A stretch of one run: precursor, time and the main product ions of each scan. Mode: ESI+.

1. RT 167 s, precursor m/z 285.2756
267.1432[0.197]
255.1592[0.386]
239.1526[0.228]
213.0038[0.228]
171.0929[0.173]
168.9207[0.244]
156.1416[0.283]
154.9972[0.252]
139.0079[0.346]
138.9821[0.315]
134.0474[0.331]
131.0825[1.000]
119.0889[0.244]
116.0601[0.417]
115.0553[0.331]
106.8897[0.362]
104.0545[0.346]
103.0519[0.378]

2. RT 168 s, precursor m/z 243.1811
236.8619[0.482]
228.1218[0.237]
202.1087[0.333]
184.1096[0.500]
176.9348[0.342]
160.1087[0.281]
145.0495[0.324]
132.9092[0.368]
128.1070[0.351]
123.1170[0.465]
120.9400[0.526]
104.0932[0.395]
102.0916[1.000]
101.0253[0.351]

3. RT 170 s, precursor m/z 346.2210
346.2206[0.293]
309.2054[0.337]
277.1774[0.500]
264.9160[0.239]
245.0989[0.272]
232.0980[0.315]
227.1096[0.370]
215.0304[0.348]
177.8970[0.446]
145.0588[0.293]
141.1232[0.391]
128.1059[0.413]
123.9487[0.141]
123.1102[0.304]
102.0864[1.000]
101.0212[0.576]
82.1142[0.163]

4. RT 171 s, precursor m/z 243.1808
237.1130[0.079]
194.1240[0.077]
184.1707[0.135]
137.9281[0.070]
129.0187[0.080]
128.1047[0.068]
124.1180[0.068]
123.1150[0.430]
121.0970[0.082]
110.0927[0.068]
105.0686[0.068]
103.0923[0.115]
102.0906[1.000]
94.0691[0.068]
91.0540[0.076]
84.1084[0.091]
72.0367[0.076]
53.0076[0.073]

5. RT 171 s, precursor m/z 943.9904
943.9868[1.000]
902.0722[0.312]
811.7232[0.229]
727.8848[0.275]
722.6371[0.257]
675.8893[0.266]
660.8024[0.284]
631.7948[0.257]
608.7646[0.312]
590.8168[0.367]
507.4838[0.303]
486.2466[0.349]
446.9960[0.404]
378.8540[0.257]
378.1221[0.239]
350.1463[0.284]
138.0029[0.312]
136.0737[0.495]

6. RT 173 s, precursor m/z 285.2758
269.7292[0.055]
262.8726[0.517]
244.9213[0.385]
238.8971[0.561]
227.1876[0.450]
208.1034[0.198]
202.0996[0.319]
198.0707[0.297]
171.0954[0.275]
170.0193[0.396]
145.0517[0.417]
136.0690[0.428]
123.1169[0.472]
109.0620[1.000]
101.0232[0.637]
91.0513[0.461]

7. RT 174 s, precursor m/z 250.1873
230.9895[0.366]
216.9380[0.426]
214.9900[0.366]
203.1224[0.356]
202.1044[0.743]
178.9632[0.396]
162.0741[0.366]
145.0477[0.436]
139.9977[0.505]
138.9633[0.456]
136.0668[0.535]
123.1155[0.584]
122.0943[0.297]
117.1032[0.337]
116.1044[1.000]
102.0863[0.456]
92.9010[0.495]
83.0856[0.416]

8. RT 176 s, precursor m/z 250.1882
198.9259[0.193]
178.9113[0.197]
156.9809[0.182]
145.0541[0.144]
142.1178[0.299]
136.0720[0.197]
128.1115[0.136]
124.1193[0.167]
123.1148[0.367]
121.9667[0.197]
117.1033[0.189]
117.0214[0.159]
116.1061[0.894]
103.0967[0.205]
102.0898[1.000]
95.9764[0.193]
95.0796[0.170]
65.0663[0.189]

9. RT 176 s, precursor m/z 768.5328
768.5280[1.000]
687.0712[0.437]
639.8151[0.330]
639.7295[0.417]
617.3597[0.398]
554.0671[0.417]
492.7554[0.398]
470.8164[0.369]
459.7781[0.379]
391.3528[0.524]
385.2749[0.583]
373.1382[0.388]
343.9985[0.359]
302.1898[0.670]
244.9868[0.476]
202.1024[0.340]
184.1797[0.534]
166.1523[0.437]

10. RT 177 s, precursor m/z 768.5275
768.5376[1.000]
693.0001[0.222]
586.3597[0.174]
585.3746[0.343]
584.7992[0.184]
560.2592[0.213]
551.0164[0.169]
527.1395[0.159]
467.3496[0.367]
385.2787[0.174]
385.2731[0.193]
362.9316[0.174]
304.2137[0.193]
202.1095[0.169]
166.1563[0.188]
123.1124[0.193]
119.9375[0.300]
102.0937[0.271]

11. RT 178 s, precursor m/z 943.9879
943.9965[1.000]
940.5422[0.316]
792.1646[0.275]
716.1453[0.265]
713.2453[0.265]
684.6418[0.255]
676.3550[0.521]
675.7702[0.306]
667.8255[0.347]
639.7393[0.469]
635.7633[0.245]
540.9150[0.439]
510.8702[0.316]
508.9376[0.316]
482.7897[0.286]
301.2043[0.245]
167.0709[0.521]
134.9962[0.377]

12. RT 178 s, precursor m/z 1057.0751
998.9105[0.201]
946.0543[0.256]
945.9951[0.384]
945.0001[0.311]
944.1411[0.201]
943.9922[1.000]
900.9187[0.262]
876.4147[0.213]
871.1892[0.226]
802.7146[0.232]
790.0316[0.219]
658.3998[0.238]
577.8215[0.232]
544.8013[0.219]
522.7797[0.201]
326.1040[0.213]
219.1065[0.232]
136.0706[0.732]

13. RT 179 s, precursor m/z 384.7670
350.2167[0.379]
338.2159[0.250]
306.0042[0.279]
302.1896[0.593]
292.8720[0.279]
237.1099[0.229]
202.1044[0.322]
197.0356[0.221]
192.9941[0.314]
184.1688[0.221]
180.9015[0.243]
167.0271[0.286]
124.1149[0.379]
123.1168[0.921]
112.9873[0.257]
105.0701[0.322]
103.0954[0.293]
102.0904[1.000]

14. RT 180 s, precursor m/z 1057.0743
1042.9491[0.114]
944.9922[0.314]
943.9919[1.000]
943.7007[0.125]
827.6331[0.087]
820.0520[0.106]
812.6362[0.136]
786.6728[0.125]
772.6951[0.102]
707.7011[0.095]
703.9150[0.148]
688.7152[0.136]
596.9283[0.095]
575.7850[0.110]
540.9057[0.148]
443.9208[0.080]
137.0790[0.201]
136.0696[0.640]

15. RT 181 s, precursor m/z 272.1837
272.1827[0.343]
247.1411[0.476]
212.9457[0.486]
202.1052[0.381]
200.9213[0.419]
193.0854[0.428]
192.1103[0.562]
177.9419[0.448]
145.0421[0.305]
140.1366[0.305]
128.1091[0.514]
123.1145[0.562]
121.1000[0.371]
116.1081[0.371]
115.0391[1.000]
102.0903[0.333]
101.9556[0.362]
83.9715[0.562]

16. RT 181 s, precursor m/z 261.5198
200.1434[0.220]
184.0986[0.210]
165.9716[0.282]
162.0802[0.272]
151.0356[0.231]
148.9512[0.231]
145.0510[0.415]
143.0950[0.292]
123.1153[0.359]
116.1064[0.882]
108.0824[0.236]
102.0907[1.000]
102.0381[0.205]
99.0434[0.226]
95.0834[0.446]
93.0680[0.272]
79.9943[0.251]
61.0862[0.226]

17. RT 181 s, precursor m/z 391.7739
348.9555[0.270]
302.1897[0.234]
284.1833[0.443]
279.1161[0.305]
241.1883[0.234]
202.1035[0.772]
184.1661[0.305]
170.9835[0.245]
159.0626[0.228]
150.0295[0.341]
149.0201[0.234]
136.0737[0.228]
128.1046[0.317]
123.1157[0.557]
116.1077[1.000]
113.8968[0.281]
102.0900[0.485]
90.0134[0.281]

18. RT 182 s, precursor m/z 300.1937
227.1430[0.236]
217.1284[0.258]
216.9757[0.176]
202.1050[1.000]
165.1111[0.313]
165.0089[0.264]
160.0683[0.187]
159.0666[0.297]
156.0943[0.280]
145.0467[0.434]
143.0972[0.352]
137.0879[0.269]
126.0762[0.176]
126.0561[0.176]
123.1187[0.335]
115.0659[0.313]
102.0843[0.258]
99.0452[0.269]

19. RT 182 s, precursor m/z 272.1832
210.9753[0.254]
170.1803[0.143]
166.0871[0.397]
165.9871[0.278]
152.9472[0.238]
150.0198[0.214]
145.0477[0.278]
139.8799[0.079]
138.9540[0.317]
132.8999[0.254]
128.1092[0.333]
123.1130[1.000]
116.1038[0.310]
115.0383[0.722]
110.0928[0.373]
101.0613[0.317]
101.0193[0.302]
72.9978[0.317]

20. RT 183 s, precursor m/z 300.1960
269.1379[0.233]
228.1463[0.265]
228.1198[0.317]
217.1212[0.286]
216.1162[0.804]
202.1078[0.265]
184.1689[0.259]
171.0356[0.270]
159.0637[0.492]
155.9452[0.254]
146.0579[0.270]
145.0488[1.000]
143.0896[0.249]
127.0301[0.265]
123.1156[0.524]
103.0964[0.233]
100.0473[0.270]
99.0434[0.481]

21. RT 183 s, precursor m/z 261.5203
238.8664[0.387]
236.9415[0.267]
225.0746[0.240]
202.1064[0.593]
198.9289[0.280]
188.0709[0.327]
184.0987[0.253]
174.9757[0.606]
145.0469[1.000]
142.1134[0.327]
125.0080[0.373]
123.1167[0.347]
117.1097[0.287]
116.1090[0.293]
102.0908[0.813]
101.0233[0.307]
99.0424[0.347]
77.9988[0.267]

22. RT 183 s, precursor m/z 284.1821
227.1442[0.132]
203.1082[0.237]
202.1064[1.000]
201.1980[0.106]
171.0853[0.125]
147.0530[0.110]
146.0531[0.110]
145.0471[0.827]
144.0514[0.113]
143.0903[0.125]
134.9800[0.127]
126.0494[0.113]
124.1216[0.106]
124.0972[0.098]
123.1159[0.259]
107.0585[0.101]
101.0218[0.237]
95.0932[0.120]

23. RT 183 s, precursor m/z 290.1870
261.1009[0.262]
257.0984[0.378]
245.0976[0.244]
229.1052[0.535]
228.1487[0.331]
202.1055[0.680]
190.0716[0.279]
162.0690[0.256]
146.0542[0.436]
145.0482[1.000]
143.0903[0.256]
141.9758[0.360]
123.1137[0.587]
111.0618[0.256]
110.9779[0.244]
102.0903[0.646]
101.0273[0.262]
99.0465[0.355]

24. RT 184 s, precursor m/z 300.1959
294.0317[0.309]
227.1347[0.276]
202.1030[0.763]
169.0958[0.421]
165.0985[0.329]
159.0643[0.533]
156.1045[0.270]
145.0493[1.000]
143.0954[0.790]
142.9404[0.276]
140.1533[0.296]
128.1048[0.658]
126.0473[0.355]
116.1079[0.842]
115.0682[0.395]
102.0911[0.388]
102.0241[0.322]
99.0367[0.270]

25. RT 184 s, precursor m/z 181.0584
178.0672[0.463]
159.9678[0.186]
152.9498[0.186]
152.0600[0.249]
152.0355[0.333]
131.0160[0.237]
122.0350[0.220]
121.0570[0.294]
121.0386[1.000]
116.0589[0.215]
101.9477[0.192]

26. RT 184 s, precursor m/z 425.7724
384.7261[0.361]
324.2100[0.228]
297.6881[0.184]
285.1844[0.476]
284.1810[0.177]
264.1621[0.190]
253.1508[0.177]
228.1177[0.289]
203.1141[0.272]
202.1065[1.000]
184.1266[0.299]
167.1560[0.184]
145.0481[0.289]
143.0523[0.194]
123.1151[0.636]
117.9946[0.194]
111.8710[0.184]
108.0060[0.224]

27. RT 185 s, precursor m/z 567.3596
567.3548[1.000]
486.3020[0.318]
485.9180[0.303]
485.2861[0.439]
467.2734[0.303]
367.2563[0.326]
352.2318[0.341]
324.2237[0.333]
228.1317[0.341]
224.9046[0.371]
203.1056[0.311]
202.1064[0.530]
164.9196[0.311]
145.0470[0.530]
140.1156[0.402]
123.1093[0.348]
123.1010[0.462]
102.0907[0.379]

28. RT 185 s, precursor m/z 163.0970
161.0757[0.398]
160.0745[0.642]
159.0653[0.342]
158.9599[0.342]
157.0783[0.301]
149.0404[0.309]
147.0628[0.423]
146.0585[0.675]
145.0670[0.358]
145.0493[1.000]
132.0639[0.325]
130.0586[0.366]
121.0843[0.415]
121.0651[0.358]
117.0540[0.675]
116.0526[0.423]
113.0361[0.342]
93.9882[0.366]

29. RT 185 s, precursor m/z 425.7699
385.7310[0.132]
367.2600[0.194]
324.2157[0.177]
305.8688[0.142]
297.6916[0.140]
286.1769[0.162]
285.1811[0.190]
284.1789[0.132]
271.0812[0.147]
228.1207[0.272]
202.1065[1.000]
184.1269[0.145]
166.1625[0.222]
145.0492[0.185]
143.0922[0.127]
123.1133[0.274]
110.9550[0.147]
83.0803[0.132]

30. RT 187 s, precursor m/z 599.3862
599.3882[0.860]
385.2638[0.573]
352.8742[0.266]
300.0414[0.343]
298.2375[0.287]
298.2008[0.636]
297.3307[0.287]
291.0254[0.287]
283.9116[0.308]
246.8595[0.336]
217.1311[0.301]
202.1062[0.273]
167.9751[0.259]
159.0648[0.259]
129.1001[0.266]
116.1038[0.259]
103.0923[0.308]
102.0900[1.000]

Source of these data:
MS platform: maXis
Extract: methanol
Dose: 10 µM
Run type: standard
Study: NIH Pharmacologically Active Library
Accession: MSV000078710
